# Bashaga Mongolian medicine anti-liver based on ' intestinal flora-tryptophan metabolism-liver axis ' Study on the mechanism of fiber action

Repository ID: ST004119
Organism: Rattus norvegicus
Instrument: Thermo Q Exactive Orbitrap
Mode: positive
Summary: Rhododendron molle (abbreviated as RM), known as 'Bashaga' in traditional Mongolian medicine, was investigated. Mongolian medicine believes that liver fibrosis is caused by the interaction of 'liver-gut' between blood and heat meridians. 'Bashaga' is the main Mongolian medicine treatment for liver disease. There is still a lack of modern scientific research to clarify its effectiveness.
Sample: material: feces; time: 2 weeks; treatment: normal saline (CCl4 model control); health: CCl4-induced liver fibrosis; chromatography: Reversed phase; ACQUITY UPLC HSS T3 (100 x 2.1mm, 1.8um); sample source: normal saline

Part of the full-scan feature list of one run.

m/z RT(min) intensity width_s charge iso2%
208.0971 2.51 3.8e5 17 - -
254.1500 2.51 3.6e5 23 - -
399.1764 2.51 3.5e5 15 - -
176.0921 2.51 3.4e5 16 - -
136.0396 2.51 3.3e5 11 - -
294.1453 2.51 3.1e5 32 - -
228.1234 2.51 2.9e5 26 - -
327.1554 2.51 2.8e5 32 - -
356.1816 2.51 2.8e5 19 - -
348.1762 2.51 2.8e5 11 - -
222.1128 2.51 2.8e5 30 - -
303.1663 2.51 2.7e5 13 - -
306.1454 2.51 2.4e5 12 - -
329.1822 2.51 2.4e5 15 - -
340.1505 2.51 2.4e5 17 - -
276.1447 2.51 2.3e5 14 - -
138.0916 2.51 2.3e5 15 - -
317.1822 2.51 2.2e5 19 - -
281.1499 2.54 1.7e6 17 - -
148.0396 2.54 1.6e6 13 - -
183.0517 2.54 1.6e6 8 - -
513.3081 2.54 1.4e6 8 - -
160.0760 2.54 1.4e6 8 - -
285.1560 2.54 1.4e6 11 - -
228.1346 2.54 1.1e6 15 - -
354.2026 2.54 1.1e6 11 - -
169.0975 2.54 8.6e5 17 - -
282.1452 2.54 8.5e5 13 - -
275.1240 2.54 7.7e5 13 - -
305.1346 2.54 6.9e5 16 - -
355.1870 2.54 6.9e5 13 - -
190.1077 2.54 6.8e5 21 - -
260.1498 2.54 6.3e5 15 - -
238.1077 2.54 4.8e5 17 - -
301.1400 2.54 4.8e5 15 - -
264.1346 2.54 4.6e5 27 - -
199.1444 2.54 4.4e5 21 - -
183.1132 2.54 4.2e5 19 - -
340.1870 2.54 4.1e5 23 - -
265.1185 2.54 4.1e5 23 - -
251.1025 2.54 3.7e5 13 - -
479.1883 2.54 3.6e5 11 - -
309.1448 2.54 3.5e5 32 - -
216.0871 2.54 3.4e5 8 - -
313.1399 2.54 3.3e5 23 - -
298.1401 2.54 3.3e5 27 - -
322.1768 2.54 3.2e5 15 - -
266.1390 2.54 3.2e5 24 - -
288.1558 2.54 3.1e5 17 - -
184.1084 2.54 3.1e5 16 - -
254.1028 2.54 3.0e5 30 - -
343.1867 2.54 2.8e5 23 - -
293.1135 2.54 2.8e5 13 - -
168.1022 2.54 2.7e5 25 - -
173.1289 2.54 2.7e5 17 - -
328.1507 2.54 2.6e5 15 - -
324.1446 2.54 2.1e5 15 - -
260.1132 2.54 1.9e5 21 - -
217.1551 2.58 1.7e6 11 - -
269.1499 2.58 1.7e6 23 - -
253.1550 2.58 1.0e6 15 - -
256.1185 2.58 9.5e5 11 - -
285.1448 2.58 8.6e5 19 - -
280.1660 2.58 8.4e5 21 - -
204.1237 2.58 8.1e5 19 - -
289.1220 2.58 7.3e5 11 - -
154.0865 2.58 6.1e5 11 - -
294.1815 2.58 5.4e5 19 - -
268.1297 2.58 5.1e5 23 - -
339.1556 2.58 3.7e5 30 - -
158.1179 2.58 3.4e5 15 - -
346.1977 2.58 3.4e5 13 - -
149.1077 2.58 2.7e5 15 - -
371.1458 2.58 2.6e5 13 - -
234.1241 2.62 9.6e5 9 - -
231.1457 2.62 8.4e5 19 - -
295.1294 2.62 7.2e5 13 - -
181.1339 2.62 6.7e5 13 - -
252.1233 2.62 6.2e5 19 - -
272.1607 2.62 4.1e5 23 - -
284.1247 2.62 4.0e5 19 - -
323.1603 2.62 4.0e5 24 - -
139.0756 2.62 2.9e5 19 - -
199.1810 2.62 2.8e5 15 - -
238.1442 2.62 2.8e5 11 - -
332.1818 2.62 2.8e5 21 - -
311.1241 2.62 2.7e5 17 - -
330.1662 2.62 2.4e5 25 - -
382.1976 2.62 2.4e5 34 - -
329.1350 2.62 2.2e5 17 - -
235.1079 2.62 2.1e5 19 - -
336.1557 2.65 2.0e6 9 1 -
279.1344 2.65 1.4e6 11 - -
227.9957 2.65 1.2e6 6 - -
208.1337 2.65 1.0e6 19 - -
200.0921 2.65 8.1e5 13 - -
149.0601 2.65 8.0e5 11 - -
248.1142 2.65 7.0e5 11 - -
115.9646 2.65 6.8e5 42 - -
206.1179 2.65 6.5e5 9 - -
360.2136 2.65 6.2e5 15 - -
180.9901 2.65 5.3e5 76 - -
325.1399 2.65 4.5e5 27 - -
332.2183 2.65 4.4e5 9 - -
355.1507 2.65 4.3e5 13 - -
244.1186 2.65 4.1e5 32 - -
273.1085 2.65 3.6e5 15 - -
117.9600 2.65 3.6e5 70 - -
214.1079 2.65 3.4e5 13 - -
142.1230 2.65 3.4e5 17 - -
237.0873 2.65 3.4e5 21 - -
213.1601 2.65 3.4e5 13 - -
308.1972 2.65 2.5e5 30 - -
307.1294 2.65 2.4e5 26 - -
308.1609 2.65 2.2e5 28 - -
380.1821 2.65 2.2e5 22 - -
350.1716 2.65 2.1e5 15 - -
125.0602 2.65 1.7e5 19 - -
311.1605 2.69 2.0e6 13 1 -
237.1237 2.69 1.9e6 15 - -
283.1656 2.69 1.9e6 11 - -
233.1499 2.69 1.7e6 15 - -
148.1124 2.69 1.3e6 11 - -
322.9965 2.69 1.2e6 6 - -
260.1609 2.69 8.9e5 13 - -
202.1078 2.69 6.7e5 13 - -
236.1284 2.69 6.3e5 11 - -
184.0972 2.69 5.8e5 23 - -
219.1132 2.69 5.5e5 13 - -
242.1502 2.69 4.0e5 11 - -
221.0923 2.69 3.9e5 21 - -
318.1453 2.69 3.8e5 11 - -
282.1817 2.69 3.1e5 17 - -
192.1022 2.69 2.9e5 17 - -
304.1662 2.69 2.7e5 11 - -
314.1349 2.69 2.2e5 23 - -
203.1395 2.72 9.5e5 13 - -
218.0928 2.72 5.4e5 13 - -
348.1560 2.72 4.1e5 17 - -
116.0711 2.76 9.2e5 36 - -
314.2077 2.76 8.2e5 13 - -
110.5223 2.76 8.2e5 11 - -
140.0709 2.76 5.9e5 26 - -
277.1760 2.76 5.9e5 9 - -
239.1493 2.76 4.5e5 9 - -
228.0693 2.76 4.1e5 9 - -
362.2081 2.76 4.0e5 24 - -
183.0768 2.76 3.6e5 13 - -
186.1129 2.76 3.5e5 13 - -
250.2017 2.76 3.5e5 17 - -
290.1714 2.76 3.5e5 23 - -
233.1289 2.76 3.5e5 11 - -
295.2022 2.76 3.4e5 11 - -
156.1023 2.76 2.9e5 13 - -
389.2031 2.76 2.8e5 9 - -
370.1136 2.76 2.6e5 19 - -
366.1664 2.76 2.5e5 13 - -
204.1599 2.76 2.4e5 15 - -
280.1297 2.76 2.3e5 23 - -
296.1973 2.76 2.2e5 13 - -
280.1549 2.76 1.7e5 17 - -
281.1864 2.79 2.0e6 9 - -
237.1601 2.79 1.8e6 19 1 -
206.0452 2.79 1.5e6 11 - -
171.9933 2.79 1.5e6 68 - -
240.1235 2.79 1.2e6 11 - -
303.0068 2.79 1.0e6 6 - -
319.1518 2.79 9.1e5 6 - -
172.9568 2.79 7.1e5 32 - -
291.1554 2.79 6.4e5 11 - -
346.1155 2.79 6.1e5 9 - -
287.0701 2.79 6.0e5 6 - -
218.1391 2.79 5.9e5 32 - -
178.9910 2.79 5.7e5 86 - -
304.1871 2.79 5.5e5 9 - -
183.1020 2.79 5.2e5 13 - -
246.0802 2.79 5.0e5 9 - -
284.1497 2.79 4.8e5 13 - -
216.1235 2.79 4.6e5 11 - -
339.1920 2.79 3.7e5 13 - -
235.1444 2.79 3.6e5 24 - -
191.1183 2.79 3.4e5 11 - -
264.1599 2.79 3.4e5 11 - -
198.1129 2.79 3.1e5 30 - -
357.2134 2.79 2.7e5 9 - -
174.9538 2.79 2.5e5 22 - -
381.2279 2.79 2.4e5 15 - -
324.1556 2.79 2.3e5 19 - -
222.1493 2.79 2.3e5 13 - -
391.1869 2.79 2.1e5 17 - -
396.2131 2.79 2.0e5 9 - -
370.1977 2.79 1.9e5 15 - -
166.9835 2.79 1.9e5 15 - -
248.1396 2.79 1.7e5 15 - -
356.2187 2.79 1.6e5 9 - -
322.2129 2.79 1.4e5 11 - -
305.1711 2.83 2.1e6 9 - -
205.0976 2.83 1.3e6 9 - -
319.1658 2.83 9.9e5 11 - -
146.1179 2.83 8.8e5 11 - -
